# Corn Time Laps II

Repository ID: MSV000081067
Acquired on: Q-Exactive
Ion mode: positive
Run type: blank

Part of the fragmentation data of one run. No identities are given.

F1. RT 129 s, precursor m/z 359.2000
top, over 50% | 177.088
high, 15 to 50% | 207.099
mid, 4 to 15% | 185.039
low, up to 4% | 299.706

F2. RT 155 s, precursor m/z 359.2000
top, over 50% | 177.088
high, 15 to 50% | 207.099
low, up to 4% | 171.825

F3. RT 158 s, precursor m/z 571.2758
top, over 50% | 489.302	571.277
high, 15 to 50% | 285.166	447.256
mid, 4 to 15% | 123.970	138.928	227.125	254.937

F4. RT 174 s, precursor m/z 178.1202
top, over 50% | 178.123
high, 15 to 50% | 119.049	150.055
mid, 4 to 15% | 91.054
low, up to 4% | 166.996

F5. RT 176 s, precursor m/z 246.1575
top, over 50% | 205.131
high, 15 to 50% | 178.121
mid, 4 to 15% | 87.044
low, up to 4% | 101.060	172.097	240.909

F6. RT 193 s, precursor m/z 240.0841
top, over 50% | 87.044	172.097
high, 15 to 50% | 158.081	240.085
low, up to 4% | 123.928	195.124

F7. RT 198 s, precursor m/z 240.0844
top, over 50% | 87.044	172.097
high, 15 to 50% | 158.082	240.085
low, up to 4% | 117.945

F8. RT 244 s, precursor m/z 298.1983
top, over 50% | 81.019
high, 15 to 50% | 94.026	150.089	164.104	221.175
mid, 4 to 15% | 122.058	170.851	173.077	178.120	298.198

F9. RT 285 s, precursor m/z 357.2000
top, over 50% | 357.203
high, 15 to 50% | 90.976	220.935
mid, 4 to 15% | 175.043	214.236	232.264	288.921	354.109
low, up to 4% | 96.039

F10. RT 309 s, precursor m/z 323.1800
top, over 50% | 323.183
high, 15 to 50% | 101.059	149.023	277.179

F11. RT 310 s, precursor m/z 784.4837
top, over 50% | 784.489
high, 15 to 50% | 325.211
mid, 4 to 15% | 124.938	167.980	184.074	185.842	186.077	222.257	252.187	332.097	439.228	461.201	504.246	667.227

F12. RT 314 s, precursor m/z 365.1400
top, over 50% | 365.136
mid, 4 to 15% | 319.224
low, up to 4% | 200.874	278.822	340.039

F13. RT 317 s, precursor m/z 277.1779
top, over 50% | 172.097	235.169	277.180
high, 15 to 50% | 87.044
mid, 4 to 15% | 179.107
low, up to 4% | 80.948	147.044	158.082	165.055

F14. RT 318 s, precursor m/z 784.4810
top, over 50% | 784.487
high, 15 to 50% | 167.980	439.222	504.242
mid, 4 to 15% | 124.937	176.993	184.073	185.076	185.990	325.212	461.202
low, up to 4% | 297.041	573.432	769.790

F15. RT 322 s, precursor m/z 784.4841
top, over 50% | 784.486
high, 15 to 50% | 167.980	325.211
mid, 4 to 15% | 124.938	176.992	184.073	185.991	439.220	461.204	504.247
low, up to 4% | 185.077	333.115	506.674	741.442

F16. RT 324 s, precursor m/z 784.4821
top, over 50% | 784.486
high, 15 to 50% | 167.980	439.221
mid, 4 to 15% | 124.937	176.992	184.074	185.077	185.990	325.212	461.203	504.245
low, up to 4% | 186.078	226.021	643.522

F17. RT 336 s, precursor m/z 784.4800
top, over 50% | 784.487
high, 15 to 50% | 124.937	167.980	184.074	439.224	461.206
mid, 4 to 15% | 185.990	186.078	226.020	262.252	325.211	504.247
low, up to 4% | 185.076	686.672

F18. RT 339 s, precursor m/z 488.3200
top, over 50% | 183.065
high, 15 to 50% | 137.060	165.055
mid, 4 to 15% | 93.070	201.076	225.076	239.127	243.086
low, up to 4% | 83.086	91.054	224.240	447.347

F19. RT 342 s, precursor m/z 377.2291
top, over 50% | 156.138
mid, 4 to 15% | 100.075

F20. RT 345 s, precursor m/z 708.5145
top, over 50% | 439.204	495.266	551.329	607.391	663.451
high, 15 to 50% | 383.140
mid, 4 to 15% | 315.207	317.222	327.078	345.217	389.206	464.331	553.633	649.033

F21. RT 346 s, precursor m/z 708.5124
top, over 50% | 439.203	495.266	551.329	607.391
high, 15 to 50% | 383.141	389.206	663.449
mid, 4 to 15% | 82.912	162.031	221.833	315.206	317.223	513.192	677.012

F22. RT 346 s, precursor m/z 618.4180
top, over 50% | 239.091	257.102
high, 15 to 50% | 193.086	221.081	313.163
mid, 4 to 15% | 175.076	211.096	235.099	239.114	277.143	335.219	446.254	558.391	598.095

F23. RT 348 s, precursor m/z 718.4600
top, over 50% | 237.112	297.133
mid, 4 to 15% | 219.102	242.152	255.120	397.930	593.059	658.424	695.703

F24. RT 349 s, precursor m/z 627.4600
top, over 50% | 266.138	308.149
high, 15 to 50% | 244.133	248.128	262.143	290.139
mid, 4 to 15% | 205.122	216.138	234.149	272.127	280.155	284.148	326.159	364.211

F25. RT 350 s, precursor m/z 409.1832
top, over 50% | 116.053	172.115
high, 15 to 50% | 204.087
mid, 4 to 15% | 297.167

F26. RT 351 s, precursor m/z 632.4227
top, over 50% | 211.096	248.128	266.139	293.172
high, 15 to 50% | 161.132	205.122
mid, 4 to 15% | 88.018	88.920	111.922	265.018	491.339

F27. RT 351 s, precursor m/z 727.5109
top, over 50% | 306.169	324.180
high, 15 to 50% | 242.153	260.164	261.147	279.160	288.158	366.192
mid, 4 to 15% | 233.154	243.139	270.149	384.202	447.349
low, up to 4% | 214.160

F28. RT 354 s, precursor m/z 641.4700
top, over 50% | 262.143	280.154	298.164	322.164
high, 15 to 50% | 174.128	216.139	234.149	235.133	244.133	340.177	477.321
mid, 4 to 15% | 189.128	217.123	410.290

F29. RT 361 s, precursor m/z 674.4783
top, over 50% | 239.091	257.102
high, 15 to 50% | 193.086	221.081	313.164
mid, 4 to 15% | 165.091	211.097	294.133	335.219	391.283	421.254	477.316
low, up to 4% | 175.076	312.142

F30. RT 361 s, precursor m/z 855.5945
top, over 50% | 378.191
high, 15 to 50% | 314.176	342.172	360.181	452.266
mid, 4 to 15% | 268.170	286.181	296.165	332.184	353.297	420.202	434.254	619.940	637.297

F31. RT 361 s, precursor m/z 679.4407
top, over 50% | 239.091	679.440
high, 15 to 50% | 193.086	257.101
mid, 4 to 15% | 80.987	112.008	211.097	221.081	535.963

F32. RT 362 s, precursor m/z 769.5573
top, over 50% | 334.165	352.176
high, 15 to 50% | 242.154	260.164	270.148	288.159	306.169	316.154	408.238
mid, 4 to 15% | 243.138	261.149	390.228
low, up to 4% | 290.176	298.143

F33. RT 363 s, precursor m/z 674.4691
top, over 50% | 239.092
high, 15 to 50% | 294.134
mid, 4 to 15% | 92.070	193.086	211.097	221.081	250.145	293.173	312.145	335.221
low, up to 4% | 150.936	243.049

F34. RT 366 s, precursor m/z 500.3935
top, over 50% | 167.034
high, 15 to 50% | 125.023	185.044
mid, 4 to 15% | 241.107	259.117

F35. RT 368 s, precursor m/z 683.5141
top, over 50% | 308.149	519.368
mid, 4 to 15% | 206.232	216.139	234.150	244.133	262.141	290.139	336.694	602.743	615.906	628.405	646.346

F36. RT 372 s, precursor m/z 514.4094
top, over 50% | 181.049
high, 15 to 50% | 109.065	199.060	255.122	514.417
mid, 4 to 15% | 153.054
low, up to 4% | 79.054	81.070	137.059	155.070

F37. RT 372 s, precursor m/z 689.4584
top, over 50% | 689.457
high, 15 to 50% | 235.133
mid, 4 to 15% | 309.131	577.329
low, up to 4% | 92.870	291.121	411.152

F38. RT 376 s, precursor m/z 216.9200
top, over 50% | 80.948
high, 15 to 50% | 90.977	148.982
mid, 4 to 15% | 120.987

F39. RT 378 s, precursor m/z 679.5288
top, over 50% | 335.196	465.333
high, 15 to 50% | 595.466	679.524
mid, 4 to 15% | 174.121	251.139	279.135	353.207	363.264	375.125	521.400	598.275	660.769
low, up to 4% | 205.132

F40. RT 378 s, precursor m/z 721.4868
top, over 50% | 721.487
high, 15 to 50% | 221.081
mid, 4 to 15% | 160.102	208.204	239.093	249.075	267.086	388.396	394.184	542.441	701.884

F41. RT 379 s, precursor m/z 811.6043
top, over 50% | 362.159	380.171
high, 15 to 50% | 272.164	288.159	298.142	316.154	436.235
mid, 4 to 15% | 242.153	244.169	270.148	290.173	334.166	338.160	344.147

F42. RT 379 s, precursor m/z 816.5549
top, over 50% | 283.117	816.556
high, 15 to 50% | 265.107
mid, 4 to 15% | 219.102	237.113	270.151	293.172	328.261	389.680	596.220	610.314	636.591	644.411	756.540

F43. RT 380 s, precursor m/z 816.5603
top, over 50% | 283.117	816.560
high, 15 to 50% | 265.106
mid, 4 to 15% | 219.102	221.008	237.113	247.095	266.064	309.874	412.811	618.578	632.622	636.591	756.536

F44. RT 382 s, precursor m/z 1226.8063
top, over 50% | 259.169
high, 15 to 50% | 219.175
mid, 4 to 15% | 82.978	109.121	121.053	203.106	236.185	444.041	655.038

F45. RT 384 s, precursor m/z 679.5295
top, over 50% | 279.133	335.197	391.260	465.333
high, 15 to 50% | 353.207	521.390	679.521
mid, 4 to 15% | 233.128	251.137	409.268	437.334	549.312	595.468	605.374

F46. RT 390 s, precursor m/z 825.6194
top, over 50% | 334.165	352.175
high, 15 to 50% | 242.153	288.159	306.168	316.153
mid, 4 to 15% | 243.137	260.164	270.148	298.142	464.306
low, up to 4% | 352.136	352.219	670.357

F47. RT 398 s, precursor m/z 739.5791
top, over 50% | 308.148
high, 15 to 50% | 216.138	262.143
mid, 4 to 15% | 218.153	234.149	244.132	280.153	290.139	575.425
low, up to 4% | 174.128	189.127	246.149	326.159	391.283

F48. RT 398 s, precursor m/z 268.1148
top, over 50% | 101.060	172.097	186.112
high, 15 to 50% | 87.044	90.977	268.115
mid, 4 to 15% | 158.964	194.079	208.094

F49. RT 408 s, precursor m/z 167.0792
top, over 50% | 167.079
high, 15 to 50% | 125.083	125.090
mid, 4 to 15% | 87.044	88.048	124.087

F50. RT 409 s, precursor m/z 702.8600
top, over 50% | 226.951
high, 15 to 50% | 90.977	158.964	362.926
mid, 4 to 15% | 226.930
low, up to 4% | 75.930	94.061	193.116	368.833	513.540

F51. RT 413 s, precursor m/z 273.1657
top, over 50% | 273.167
low, up to 4% | 84.941	139.890	150.102	166.086

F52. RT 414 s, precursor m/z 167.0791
top, over 50% | 167.080
high, 15 to 50% | 125.083	125.090
mid, 4 to 15% | 87.044	88.047	124.087

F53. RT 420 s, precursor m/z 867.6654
top, over 50% | 362.160	380.171
high, 15 to 50% | 272.164	288.160	316.154	344.147	436.233
mid, 4 to 15% | 169.103	242.152	243.138	244.169	270.149	298.145	334.165

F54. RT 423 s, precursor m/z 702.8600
top, over 50% | 226.952
high, 15 to 50% | 90.977	158.964	362.927
low, up to 4% | 228.793	329.367	642.766	669.455

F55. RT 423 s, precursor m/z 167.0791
top, over 50% | 167.079
high, 15 to 50% | 87.044	125.083	125.090
mid, 4 to 15% | 88.047	124.087
low, up to 4% | 121.076

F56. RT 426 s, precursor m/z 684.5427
top, over 50% | 149.060	239.055
high, 15 to 50% | 177.055	221.044
mid, 4 to 15% | 125.023	193.049	195.064	257.065	295.117	313.127
low, up to 4% | 219.236	447.346	551.267	633.621

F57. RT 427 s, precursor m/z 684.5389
top, over 50% | 149.060	239.055
high, 15 to 50% | 177.054	221.044	257.065	313.128
mid, 4 to 15% | 125.023	193.049	195.065	295.117	447.347
low, up to 4% | 115.039	121.065	371.781

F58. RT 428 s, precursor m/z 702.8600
top, over 50% | 226.952
high, 15 to 50% | 90.977	158.964	362.926
mid, 4 to 15% | 430.909
low, up to 4% | 207.798	247.837	294.941	633.799

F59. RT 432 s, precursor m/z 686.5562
top, over 50% | 241.070
high, 15 to 50% | 151.075	169.049	195.065	197.081	223.060	297.132
mid, 4 to 15% | 141.055	167.070	169.085	179.070	259.080	315.143
low, up to 4% | 447.347

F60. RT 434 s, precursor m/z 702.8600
top, over 50% | 226.951
high, 15 to 50% | 90.977	158.964	362.926
low, up to 4% | 123.045	294.937	321.671	337.418	609.434
